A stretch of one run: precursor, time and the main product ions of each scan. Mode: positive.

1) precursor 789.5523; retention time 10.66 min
789.5519	100
786.5872	18
729.5258	12
787.5896	12
297.0852	7
279.0737	7
786.0502	6
730.5275	5
677.4243	5
617.4038	5
678.4266	3
674.4602	2
787.0603	2
184.0531	2
235.0815	2
618.4042	1
565.2952	1
505.2704	1
298.0921	1
236.0842	1
217.0639	1
506.2884	1
207.0804	1
732.5435	1
785.5627	1
353.1439	1
731.5384	1
679.4553	1
323.1904	1
675.4698	1
787.4724	1
690.5791	1
261.0620	1
318.1628	1
561.3320	1
226.9324	1

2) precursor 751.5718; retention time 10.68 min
751.5720	100
469.3083	2
361.2646	1
323.1861	1
748.6276	1
470.3179	1
392.2898	1
709.5262	1

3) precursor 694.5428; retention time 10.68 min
694.5428	100
438.2953	29
630.5427	26
691.5131	12
631.5440	12
374.2955	12
439.2993	8
692.5165	6
375.3004	4
440.2953	2
632.5448	2
376.3106	2
152.0450	1
579.3809	1
323.1909	1
279.2167	1
559.5101	1
580.3908	1
473.4297	1
441.3009	1
614.5549	1
679.5273	1
358.2985	1
467.2555	1

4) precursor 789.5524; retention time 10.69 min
789.5521	100
786.5875	14
279.0743	12
729.5314	12
787.5942	8
297.0860	7
730.5308	6
617.4011	5
677.4272	5
235.0790	2
280.0764	2
678.4360	2
731.5319	2
674.4612	2
353.1497	2
323.1858	2
618.4071	2
261.0626	2
298.0844	2
184.0520	1
207.0812	1
251.0751	1
233.0645	1
786.0496	1
217.0681	1
787.0567	1
505.2729	1
673.4673	1
675.4751	1
317.1572	1
565.2957	1
679.4313	1
785.5621	1
224.1085	1
732.5306	1
787.5049	1

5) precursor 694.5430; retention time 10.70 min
694.5428	100
438.2957	33
630.5432	29
374.2944	15
631.5461	12
439.2990	9
691.5144	4
375.2980	4
632.5521	2
440.2943	2
692.5187	2
376.3090	2
152.0442	2
279.2167	1
473.4286	1
559.5087	1
614.5473	1
679.5237	1
579.3830	1
423.2711	1
441.3015	1

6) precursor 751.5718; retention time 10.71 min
751.5720	100
694.5439	3
361.2668	2
469.3098	2
748.6340	1
695.5462	1
749.5482	1
392.2894	1
323.1873	1
470.3170	1
324.1893	1
748.5370	1
347.2113	1
182.0612	1

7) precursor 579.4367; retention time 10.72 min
323.1880	100
324.1904	31
579.4348	23
325.1988	12
341.1964	7
297.1685	4
410.3534	4
283.0954	3
147.0924	3
282.2687	3
577.4283	3
193.1018	3
576.4788	3
219.0831	3
249.1014	3
537.4546	3
576.4272	3
281.2774	3
411.2355	3
131.0589	3
281.1269	3
395.1689	3
577.3108	3

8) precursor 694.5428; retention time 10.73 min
694.5424	100
438.2961	35
630.5438	28
374.2953	15
631.5458	13
439.2984	10
375.2982	5
632.5496	2
440.2961	2
691.5145	2
152.0447	2
376.3087	2
279.2164	1
614.5463	1
473.4279	1
692.5186	1
559.5071	1
166.0605	1
679.5200	1
423.2704	1

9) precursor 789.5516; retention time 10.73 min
789.5516	100
279.0722	17
786.5914	12
297.0830	12
787.5945	10
729.5248	9
730.5338	6
617.4014	3
280.0756	3
353.1482	3
677.4221	3
233.0626	2
678.4291	2
298.0897	2
235.0818	2
674.4595	2
217.0712	2
731.5404	2
261.0636	2
251.0777	2
207.0846	1
184.0528	1
215.0511	1
679.4289	1
499.3610	1
354.1595	1
618.4018	1
785.6052	1
786.4730	1
502.3636	1
505.2691	1
262.0638	1
673.4594	1
335.1419	1
732.5355	1
619.4115	1

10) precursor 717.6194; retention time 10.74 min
352.3115	100
416.3123	90
417.3157	28
108.0181	24
353.3148	22
90.0046	8
349.1895	8
398.2997	8
418.3115	7
714.5283	5
715.5276	5
334.3017	4
715.0285	3
350.1870	3
399.3023	3
354.3161	3
714.0256	2
656.5636	2
369.3439	2
716.0322	2
672.5574	1
133.9981	1
109.0192	1
428.3705	1
438.2917	1
370.3437	1
161.1078	1
714.6219	1
184.0544	1
320.1780	1
569.4484	1

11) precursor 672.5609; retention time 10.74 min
352.3123	100
416.3125	43
353.3154	27
108.0183	27
334.3004	13
417.3167	13
398.3000	5
422.2978	5
90.0045	4
279.1061	4
612.5298	4
669.5496	3
354.3195	3
669.5860	3
670.5484	3
418.3134	3
669.4615	3
399.3086	2
613.5392	2
669.4134	2
604.5256	2
134.0007	2
358.3028	2
611.4926	2
535.4036	1
669.3329	1
606.5480	1
335.2963	1
607.5331	1
371.2383	1
110.0120	1
257.2290	1
323.1448	1
605.5322	1
118.0034	1
419.3264	1

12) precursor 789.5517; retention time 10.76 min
789.5517	100
279.0718	25
297.0838	19
786.5897	13
729.5331	11
787.6021	7
233.0654	6
617.4007	6
298.0903	4
353.1516	4
730.5315	3
678.4388	3
261.0620	3
251.0743	3
280.0762	3
677.4260	3
785.5890	2
184.0531	2
618.4030	2
731.5425	2
499.3582	2
787.6797	2
215.0516	2
235.0807	2
234.0671	2
217.0670	1
565.2943	1
500.3636	1
307.1431	1
674.4586	1
735.5357	1
505.2755	1
207.0874	1
679.4246	1
187.0540	1
336.1408	1

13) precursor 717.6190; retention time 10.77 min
352.3115	100
416.3130	62
108.0180	27
353.3144	24
349.1905	23
714.5229	16
417.3190	15
715.0308	13
715.5217	11
418.3163	7
350.1932	6
714.0281	6
334.3040	6
369.3446	4
109.0723	4
466.2868	4
398.3026	3
354.3232	3
90.0060	3
184.0550	3
321.1642	3
715.4698	3
323.1796	3
175.1276	3
149.1109	3
656.5636	3
319.1756	3
438.2935	2
161.1093	2
380.2910	2
135.0910	2
714.4337	2
716.0272	2
293.1211	2
715.4056	2
320.1756	2

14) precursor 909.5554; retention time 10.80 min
631.2542	100
909.5553	83
632.2546	39
537.2249	23
555.2343	19
613.2426	16
587.2611	15
581.2145	11
614.2424	9
629.2413	9
633.2522	8
556.2357	7
538.2302	6
628.2357	6
582.2183	6
630.2409	5
588.2665	4
511.2414	4
571.2301	3
907.5725	3
626.2677	3
572.2361	2
615.2560	2
905.6120	2
906.5865	2
612.2379	2
374.1466	2
907.7124	2
539.2318	2
339.1804	1
601.2285	1
623.4080	1
599.2292	1
567.2343	1
569.2480	1
147.0905	1

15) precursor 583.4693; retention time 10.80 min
583.4693	100
327.2183	44
564.5320	25
581.4518	18
546.5236	17
565.5377	11
328.2214	10
284.2849	9
547.5236	8
280.2520	7
566.5457	7
282.2628	7
266.2706	4
264.2545	4
548.5348	4
567.5410	3
581.2853	3
318.2899	3
581.3228	3
300.2748	3
137.0690	3
580.6392	3
580.4371	2
285.2852	2
119.0556	2
137.1069	2
151.0878	2
581.6089	2
263.2250	2
163.0509	2
227.1614	2
81.0359	2
109.0705	2
135.0893	2
352.3847	2
281.2484	2

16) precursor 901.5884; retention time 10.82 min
591.2597	100
592.2628	43
901.5880	35
623.2834	29
869.5623	18
531.2338	13
624.2894	13
563.2629	12
622.2808	10
593.2677	9
870.5621	9
559.2285	9
625.2682	7
564.2679	6
532.2383	6
560.2358	5
590.2530	4
626.2711	4
515.2379	3
607.2568	3
565.2456	3
871.5749	2
885.5566	2
538.2526	2
516.2404	2
558.2203	1
594.2675	1
566.2482	1
609.2693	1
575.2641	1
628.2481	1
537.2452	1
886.5765	1
503.2421	1
627.2586	1

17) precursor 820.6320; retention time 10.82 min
820.6307	100
818.6515	1
759.5349	1
760.5431	1
818.7017	1
817.6670	1
817.5989	1
146.9559	1
390.3329	1
636.5570	1
496.3133	1

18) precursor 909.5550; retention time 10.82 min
631.2523	100
909.5556	80
632.2579	42
537.2242	28
613.2417	19
555.2359	18
587.2600	15
581.2155	14
538.2256	10
633.2614	9
614.2391	8
556.2394	8
628.2375	6
582.2192	5
588.2617	5
629.2383	4
630.2392	4
511.2437	4
557.2424	3
571.2249	2
599.2261	2
539.2294	2
572.2397	2
104.0759	2
907.5187	2
634.2587	2
570.2516	1
905.5754	1
514.2303	1
583.2223	1
906.6301	1
632.1486	1
569.2463	1
558.2206	1

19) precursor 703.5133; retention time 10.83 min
703.5135	100
591.3862	16
592.3884	6
479.2553	3
322.1544	2
593.3926	2
286.1305	1
350.1535	1
434.2859	1
480.2581	1
304.1414	1
701.5637	1
462.2769	1
700.5585	1
461.2491	1
647.4490	1

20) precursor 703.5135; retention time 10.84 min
703.5134	100
591.3870	15
592.3906	5
479.2581	4
593.3934	1
461.2457	1
480.2649	1
700.5524	1
462.2758	1
304.1432	1
322.1567	1
701.5673	1
350.1473	1
367.1253	1
434.2841	1
701.5110	1

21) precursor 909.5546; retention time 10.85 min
631.2527	100
909.5538	84
632.2571	43
537.2251	25
555.2337	21
613.2446	19
587.2617	17
581.2150	12
633.2606	12
538.2283	9
614.2477	7
582.2177	7
556.2375	6
588.2584	6
629.2327	5
630.2412	4
628.2410	4
599.2280	2
511.2456	2
539.2272	2
569.2603	2
513.2195	2
573.2388	2
631.1680	1
907.5287	1
589.2659	1
615.2490	1
572.2480	1
907.5804	1
557.2390	1
634.2546	1
307.0739	1
514.2298	1

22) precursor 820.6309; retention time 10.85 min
820.6318	100
818.6043	4
759.5345	4
348.1307	2
817.7047	2
404.1976	2
818.6795	2
760.5407	2
244.0575	1
817.6208	1
635.5337	1
321.1560	1
636.5471	1
800.6211	1
205.1046	1
689.5114	1
383.1512	1
565.4111	1
309.2175	1
258.1331	1
496.3181	1
816.7619	1
681.5247	1
213.0991	1
330.1169	1
481.2329	1
761.5373	1
252.1045	1

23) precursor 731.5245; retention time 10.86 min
731.5253	100
447.2430	12
583.4705	6
729.5663	5
349.1906	4
448.2465	4
728.5619	4
663.4866	2
383.3620	2
428.3704	2
711.5652	2
254.0583	2
393.1953	2
321.1556	2
584.4654	2
449.2514	2
728.5134	2
279.0983	2
299.1874	2
562.5216	2
729.4592	2
729.4116	2
369.3439	2
135.0564	2
347.2499	1
728.4203	1
101.0372	1
193.0994	1
606.5357	1
313.2834	1
667.5283	1
301.1995	1
564.4290	1
585.4526	1
288.1249	1
297.1180	1

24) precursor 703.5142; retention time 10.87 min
703.5137	100
591.3865	15
592.3904	6
479.2562	4
593.3917	1
480.2657	1
350.1479	1
701.5633	1
647.4492	1
286.1344	1
434.2827	1
322.1528	1
462.2790	1
304.1396	1

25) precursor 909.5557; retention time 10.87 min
631.2530	100
909.5542	83
632.2553	37
537.2238	22
555.2362	17
581.2185	16
613.2444	16
587.2645	14
538.2247	8
556.2361	8
614.2460	6
633.2599	6
588.2642	6
582.2225	6
629.2324	4
511.2460	3
557.2345	2
630.2403	2
615.2446	2
512.2411	2
539.2264	2
583.2217	2
599.2274	2
513.2204	1
628.2383	1
627.2416	1
569.2419	1
634.2630	1
571.2313	1
533.2532	1
514.2240	1

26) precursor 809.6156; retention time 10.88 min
809.6143	100
527.3538	2
807.6215	1
805.6380	1
806.6345	1
553.3308	1
184.1128	1

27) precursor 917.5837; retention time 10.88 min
551.2640	100
552.2688	57
639.2808	42
917.5845	41
640.2889	12
641.2802	9
831.5806	9
638.2733	9
830.5787	8
553.2703	8
607.2542	6
579.2531	5
554.2683	4
608.2504	4
885.5640	3
778.6160	3
913.6478	3
832.5787	2
913.7146	2
606.2474	2
914.6510	2
915.6553	2
621.2620	2
886.5502	2
915.7634	2
914.7661	2
915.7156	2
480.2452	2
583.4583	2
635.2585	2
887.5681	2
639.5467	2

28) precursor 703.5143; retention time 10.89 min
703.5145	100
591.3870	18
592.3893	6
479.2577	4
480.2624	1
593.3874	1
701.5712	1
701.5244	1
350.1532	1
647.4536	1
109.0708	1
367.1251	1
702.0128	1
286.1313	1
322.1529	1

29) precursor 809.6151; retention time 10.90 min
809.6148	100
527.3508	2
806.6387	1
807.5375	1
184.1133	1
807.6030	1
528.3586	1

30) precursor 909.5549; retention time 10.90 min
631.2530	100
909.5529	84
632.2549	35
537.2247	24
555.2368	20
613.2428	16
581.2147	15
587.2612	14
556.2360	9
633.2604	8
538.2270	7
614.2440	6
588.2675	6
582.2218	6
511.2434	3
569.2563	2
630.2338	2
599.2213	1
572.2372	1
629.2302	1
583.2223	1
557.2391	1
589.2643	1
571.2305	1

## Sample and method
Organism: Lobophytum sp.
Mass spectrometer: maXis
Material: soft coral extract
Dataset: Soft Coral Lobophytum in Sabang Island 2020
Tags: Soft Coral, Diterpene, Cembranoids
